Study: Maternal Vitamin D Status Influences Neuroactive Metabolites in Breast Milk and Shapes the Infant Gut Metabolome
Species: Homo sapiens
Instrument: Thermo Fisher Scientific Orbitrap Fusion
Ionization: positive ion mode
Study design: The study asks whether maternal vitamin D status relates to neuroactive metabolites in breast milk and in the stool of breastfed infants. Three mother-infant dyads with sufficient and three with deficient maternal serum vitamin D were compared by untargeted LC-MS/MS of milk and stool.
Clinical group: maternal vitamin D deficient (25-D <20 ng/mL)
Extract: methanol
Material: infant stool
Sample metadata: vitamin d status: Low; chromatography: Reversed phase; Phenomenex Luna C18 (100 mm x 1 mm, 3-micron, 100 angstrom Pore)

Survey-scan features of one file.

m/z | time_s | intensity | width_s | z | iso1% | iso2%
220.1292 | 97 | 5.8e4 | 15 | - | - | -
105.0678 | 97 | 5.7e4 | 4 | - | - | -
286.6373 | 97 | 5.2e4 | 8 | - | - | -
197.5897 | 97 | 4.8e4 | 10 | - | - | -
175.1441 | 97 | 4.2e4 | 17 | - | - | -
207.0506 | 97 | 3.7e4 | 7 | - | - | -
243.1087 | 97 | 3.7e4 | 19 | - | - | -
263.1600 | 97 | 3.0e4 | 3 | - | - | -
272.1240 | 98 | 8.9e4 | 14 | - | - | -
167.1103 | 98 | 8.4e4 | 8 | - | - | -
410.2132 | 98 | 7.0e4 | 11 | - | - | -
411.2777 | 98 | 6.5e4 | 11 | - | - | -
304.1614 | 98 | 6.2e4 | 14 | - | - | -
204.1343 | 98 | 4.5e4 | 22 | - | - | -
231.1395 | 98 | 4.4e4 | 23 | - | - | -
173.5445 | 98 | 4.2e4 | 8 | - | - | -
248.1604 | 98 | 4.0e4 | 20 | - | - | -
617.3227 | 98 | 3.6e4 | 6 | - | - | -
279.1549 | 98 | 3.3e4 | 13 | - | - | -
161.0959 | 98 | 3.0e4 | 6 | - | - | -
199.1693 | 98 | 2.9e4 | 13 | - | - | -
198.1237 | 98 | 2.9e4 | 11 | - | - | -
114.0732 | 98 | 1.2e5 | 18 | - | - | -
218.1023 | 98 | 1.0e5 | 13 | - | - | -
195.6154 | 98 | 9.1e4 | 8 | - | - | -
234.1448 | 98 | 8.8e4 | 9 | - | - | -
144.0142 | 98 | 7.0e4 | 7 | - | - | -
225.1233 | 98 | 5.6e4 | 10 | - | - | -
215.6003 | 98 | 5.2e4 | 14 | - | - | -
115.0390 | 98 | 5.0e4 | 16 | - | - | -
159.9692 | 98 | 4.9e4 | 9 | - | - | -
152.0706 | 98 | 4.6e4 | 17 | - | - | -
261.1501 | 98 | 4.4e4 | 7 | - | - | -
218.1499 | 98 | 4.3e4 | 22 | - | - | -
205.1547 | 98 | 4.3e4 | 8 | - | - | -
237.0038 | 98 | 4.1e4 | 4 | - | - | -
310.1627 | 98 | 4.0e4 | 5 | - | - | -
380.0953 | 98 | 3.9e4 | 8 | - | - | -
228.6006 | 98 | 3.9e4 | 7 | - | - | -
174.1181 | 98 | 3.4e4 | 6 | - | - | -
412.2175 | 98 | 3.1e4 | 8 | - | - | -
217.1183 | 98 | 3.0e4 | 12 | - | - | -
320.1645 | 98 | 2.9e4 | 13 | - | - | -
272.0643 | 98 | 2.8e4 | 8 | - | - | -
123.0785 | 99 | 1.7e5 | 19 | - | - | -
203.5946 | 99 | 5.8e4 | 8 | - | - | -
142.0863 | 99 | 5.1e4 | 22 | - | - | -
424.1922 | 99 | 4.6e4 | 12 | - | - | -
243.1451 | 99 | 4.5e4 | 8 | - | - | -
239.1137 | 99 | 4.5e4 | 9 | - | - | -
244.1291 | 99 | 4.2e4 | 15 | - | - | -
257.1244 | 99 | 3.6e4 | 21 | - | - | -
419.1769 | 99 | 3.1e4 | 15 | - | - | -
472.1801 | 99 | 2.9e4 | 4 | - | - | -
259.1400 | 99 | 1.5e5 | 10 | - | - | -
188.1156 | 99 | 9.0e4 | 12 | - | - | -
250.1649 | 99 | 8.5e4 | 10 | - | - | -
146.5829 | 99 | 7.8e4 | 18 | - | - | -
265.6321 | 99 | 5.8e4 | 9 | - | - | -
277.1398 | 99 | 5.5e4 | 15 | - | - | -
199.0480 | 99 | 5.4e4 | 8 | - | - | -
423.2083 | 99 | 4.9e4 | 7 | - | - | -
189.0870 | 99 | 4.8e4 | 7 | - | - | -
179.1103 | 99 | 4.8e4 | 5 | - | - | -
194.6076 | 99 | 4.5e4 | 9 | - | - | -
192.0914 | 99 | 4.5e4 | 14 | - | - | -
471.2180 | 99 | 4.5e4 | 12 | - | - | -
238.6393 | 99 | 4.4e4 | 7 | - | - | -
318.1294 | 99 | 4.3e4 | 18 | - | - | -
302.1345 | 99 | 3.9e4 | 13 | - | - | -
181.9616 | 99 | 3.9e4 | 4 | - | - | -
215.1265 | 99 | 3.9e4 | 7 | - | - | -
114.0606 | 99 | 3.7e4 | 7 | - | - | -
163.0794 | 99 | 3.4e4 | 16 | - | - | -
213.1346 | 99 | 3.2e4 | 6 | - | - | -
182.5844 | 99 | 3.1e4 | 16 | - | - | -
161.1285 | 99 | 3.0e4 | 11 | - | - | -
228.0979 | 99 | 3.0e4 | 8 | - | - | -
163.0713 | 99 | 2.9e4 | 2 | - | - | -
238.1288 | 99 | 2.8e4 | 4 | - | - | -
151.0965 | 99 | 2.7e4 | 15 | - | - | -
323.0392 | 99 | 2.7e4 | 5 | - | - | -
205.1183 | 100 | 1.6e5 | 14 | - | - | -
114.0662 | 100 | 1.5e5 | 10 | - | - | -
288.1189 | 100 | 1.4e5 | 9 | - | - | -
190.6001 | 100 | 1.3e5 | 10 | 2 | 41 | -
262.1397 | 100 | 1.1e5 | 16 | - | - | -
258.1084 | 100 | 1.1e5 | 10 | - | - | -
123.0553 | 100 | 1.0e5 | 10 | - | - | -
224.6055 | 100 | 9.0e4 | 13 | - | - | -
148.1332 | 100 | 8.2e4 | 8 | - | - | -
159.1128 | 100 | 7.5e4 | 17 | - | - | -
105.0676 | 100 | 6.8e4 | 3 | - | - | -
268.1579 | 100 | 6.3e4 | 4 | - | - | -
333.2131 | 100 | 6.1e4 | 9 | - | - | -
113.0710 | 100 | 5.9e4 | 16 | - | - | -
316.1614 | 100 | 5.4e4 | 8 | - | - | -
326.1444 | 100 | 5.2e4 | 10 | - | - | -
407.1769 | 100 | 5.2e4 | 10 | - | - | -
287.1462 | 100 | 5.1e4 | 8 | - | - | -
165.9667 | 100 | 4.7e4 | 4 | - | - | -
190.0023 | 100 | 4.3e4 | 5 | - | - | -
272.6398 | 100 | 4.2e4 | 7 | - | - | -
158.0298 | 100 | 4.0e4 | 5 | - | - | -
274.1226 | 100 | 4.0e4 | 8 | - | - | -
159.9917 | 100 | 3.9e4 | 3 | - | - | -
152.1050 | 100 | 3.8e4 | 9 | - | - | -
268.1348 | 100 | 3.7e4 | 11 | - | - | -
370.1716 | 100 | 3.7e4 | 8 | - | - | -
293.1706 | 100 | 3.5e4 | 11 | - | - | -
586.2444 | 100 | 3.5e4 | 5 | - | - | -
275.1349 | 100 | 3.2e4 | 13 | - | - | -
200.6132 | 100 | 3.2e4 | 4 | - | - | -
136.5895 | 100 | 3.1e4 | 2 | - | - | -
213.0982 | 100 | 3.1e4 | 12 | - | - | -
572.2667 | 100 | 3.1e4 | 7 | - | - | -
131.5423 | 101 | 1.7e5 | 9 | - | - | -
115.0866 | 101 | 1.3e5 | 22 | - | - | -
255.1451 | 101 | 9.9e4 | 8 | - | - | -
209.6185 | 101 | 9.4e4 | 11 | - | - | -
234.1084 | 101 | 7.3e4 | 13 | - | - | -
303.1661 | 101 | 4.9e4 | 12 | - | - | -
172.1080 | 101 | 4.7e4 | 6 | - | - | -
142.0265 | 101 | 4.5e4 | 8 | - | - | -
161.0960 | 101 | 4.2e4 | 17 | - | - | -
283.0336 | 101 | 4.1e4 | 3 | - | - | -
333.1766 | 101 | 3.9e4 | 9 | - | - | -
408.2339 | 101 | 3.8e4 | 11 | - | - | -
252.6424 | 101 | 3.8e4 | 8 | - | - | -
317.1454 | 101 | 3.8e4 | 16 | - | - | -
150.0064 | 101 | 3.8e4 | 7 | - | - | -
233.1244 | 101 | 3.7e4 | 13 | - | - | -
337.1717 | 101 | 3.6e4 | 13 | - | - | -
208.1182 | 101 | 3.2e4 | 7 | - | - | -
167.0922 | 101 | 3.1e4 | 5 | - | - | -
293.0353 | 101 | 2.9e4 | 5 | - | - | -
132.5410 | 101 | 2.9e4 | 8 | - | - | -
177.0870 | 101 | 8.2e4 | 11 | - | - | -
151.0390 | 101 | 6.8e4 | 8 | - | - | -
285.1557 | 101 | 6.7e4 | 12 | - | - | -
446.3471 | 101 | 6.7e4 | 13 | - | - | -
374.0957 | 101 | 6.1e4 | 8 | - | - | -
236.1128 | 101 | 5.7e4 | 9 | - | - | -
371.2987 | 101 | 4.3e4 | 15 | - | - | -
303.2027 | 101 | 3.0e4 | 8 | - | - | -
436.2397 | 101 | 3.0e4 | 10 | - | - | -
415.1819 | 101 | 2.8e4 | 7 | - | - | -
250.0462 | 102 | 8.7e4 | 8 | - | - | -
423.1718 | 102 | 6.8e4 | 12 | - | - | -
302.6686 | 102 | 4.4e4 | 11 | - | - | -
274.1873 | 102 | 3.9e4 | 9 | - | - | -
278.0720 | 102 | 3.5e4 | 4 | - | - | -
299.1349 | 102 | 3.4e4 | 6 | - | - | -
202.6107 | 102 | 3.2e4 | 8 | - | - | -
374.3245 | 102 | 3.1e4 | 11 | - | - | -
312.1664 | 102 | 3.1e4 | 12 | - | - | -
176.6026 | 102 | 2.9e4 | 8 | - | - | -
568.2012 | 102 | 2.8e4 | 5 | - | - | -
143.0502 | 102 | 1.3e5 | 7 | - | - | -
157.0972 | 102 | 1.2e5 | 11 | - | - | -
429.1085 | 102 | 9.1e4 | 8 | - | - | -
284.0642 | 102 | 6.3e4 | 6 | - | - | -
127.0615 | 102 | 5.7e4 | 9 | - | - | -
214.0589 | 102 | 4.8e4 | 6 | - | - | -
273.1749 | 102 | 4.5e4 | 13 | - | - | -
339.1397 | 102 | 4.0e4 | 13 | - | - | -
308.0825 | 102 | 4.0e4 | 6 | - | - | -
223.0747 | 102 | 3.9e4 | 13 | - | - | -
222.5365 | 102 | 3.4e4 | 7 | - | - | -
143.0815 | 102 | 3.3e4 | 14 | - | - | -
184.1080 | 102 | 3.2e4 | 8 | - | - | -
295.1499 | 102 | 2.7e4 | 9 | - | - | -
297.9992 | 103 | 1.2e5 | 9 | - | - | -
158.0812 | 103 | 9.8e4 | 33 | - | - | -
445.0860 | 103 | 9.4e4 | 7 | - | - | -
139.5310 | 103 | 9.3e4 | 8 | - | - | -
147.0764 | 103 | 7.2e4 | 16 | - | - | -
269.5900 | 103 | 5.1e4 | 6 | - | - | -
488.1455 | 103 | 4.2e4 | 7 | - | - | -
380.1661 | 103 | 4.2e4 | 13 | - | - | -
127.0503 | 103 | 4.1e4 | 10 | - | - | -
273.1557 | 103 | 4.0e4 | 15 | - | - | -
344.0321 | 103 | 3.7e4 | 6 | - | - | -
347.1923 | 103 | 3.6e4 | 9 | - | - | -
305.1454 | 103 | 3.5e4 | 13 | - | - | -
181.0707 | 103 | 3.4e4 | 10 | - | - | -
219.0975 | 103 | 3.1e4 | 14 | - | - | -
277.5789 | 103 | 2.9e4 | 5 | - | - | -
365.6718 | 103 | 2.8e4 | 8 | - | - | -
174.0999 | 104 | 6.6e4 | 9 | - | - | -
231.5417 | 104 | 5.3e4 | 8 | - | - | -
201.1598 | 104 | 3.1e4 | 5 | - | - | -
328.0545 | 104 | 9.6e4 | 7 | - | - | -
192.5571 | 104 | 6.5e4 | 10 | 2 | 41 | -
350.0932 | 104 | 3.8e4 | 8 | - | - | -
122.5370 | 105 | 1.3e5 | 10 | - | - | -
130.5258 | 105 | 7.8e4 | 13 | - | - | -
279.9876 | 105 | 4.8e4 | 19 | - | - | -
329.5620 | 105 | 4.7e4 | 8 | - | - | -
261.1556 | 105 | 3.9e4 | 24 | - | - | -
